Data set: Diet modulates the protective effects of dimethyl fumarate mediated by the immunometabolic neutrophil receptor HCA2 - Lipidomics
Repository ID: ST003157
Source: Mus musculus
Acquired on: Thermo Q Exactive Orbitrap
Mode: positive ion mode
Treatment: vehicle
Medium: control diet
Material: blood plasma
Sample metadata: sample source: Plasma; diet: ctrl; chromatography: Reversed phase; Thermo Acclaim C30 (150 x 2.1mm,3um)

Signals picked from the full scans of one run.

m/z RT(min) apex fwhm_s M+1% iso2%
755.9740 2.87 1.4e6 14 - -
885.8950 2.87 1.4e6 17 - -
584.3071 2.87 1.3e6 12 - -
592.3327 2.87 1.2e6 14 - -
744.9692 2.87 1.2e6 14 67 -
827.1928 2.87 1.1e6 14 - -
757.2333 2.87 1.0e6 15 - -
782.4941 2.87 9.9e5 15 - -
905.2337 2.87 8.7e5 12 - -
919.9067 2.87 8.1e5 11 - -
400.3392 2.90 7.0e6 15 25 -
528.3409 2.90 3.1e6 12 27 -
1091.6948 2.90 2.0e6 12 70 -
509.2606 2.90 1.7e6 12 - -
856.2065 2.90 1.6e6 22 148 -
1287.3231 2.90 1.5e6 10 - -
1039.1573 2.90 1.4e6 12 - -
973.6086 2.90 1.0e6 14 - -
1080.6394 2.90 8.7e5 9 - -
1017.3007 2.90 8.5e5 12 - -
791.4939 2.90 7.9e5 9 - -
1115.6896 2.90 7.3e5 9 - -
908.5619 2.90 6.8e5 11 - -
849.5284 2.90 6.7e5 14 - -
789.7476 2.90 5.8e5 12 - -
846.5310 2.90 4.4e5 12 - -
1081.6338 2.95 3.4e6 12 63 -
723.2071 2.95 2.3e6 23 26 -
778.2384 2.95 2.3e6 12 - -
928.5802 2.95 2.0e6 20 170 -
944.2586 2.95 1.6e6 19 - -
711.9500 2.95 1.4e6 14 74 -
723.4577 2.95 1.4e6 14 50 -
1002.2918 2.95 1.4e6 9 - -
586.3050 2.95 1.3e6 12 - -
988.2849 2.95 1.2e6 12 - -
944.5971 2.95 1.0e6 12 141 -
700.9439 2.95 9.4e5 14 104 -
901.5772 2.95 8.2e5 14 - -
963.5959 2.95 6.4e5 12 - -
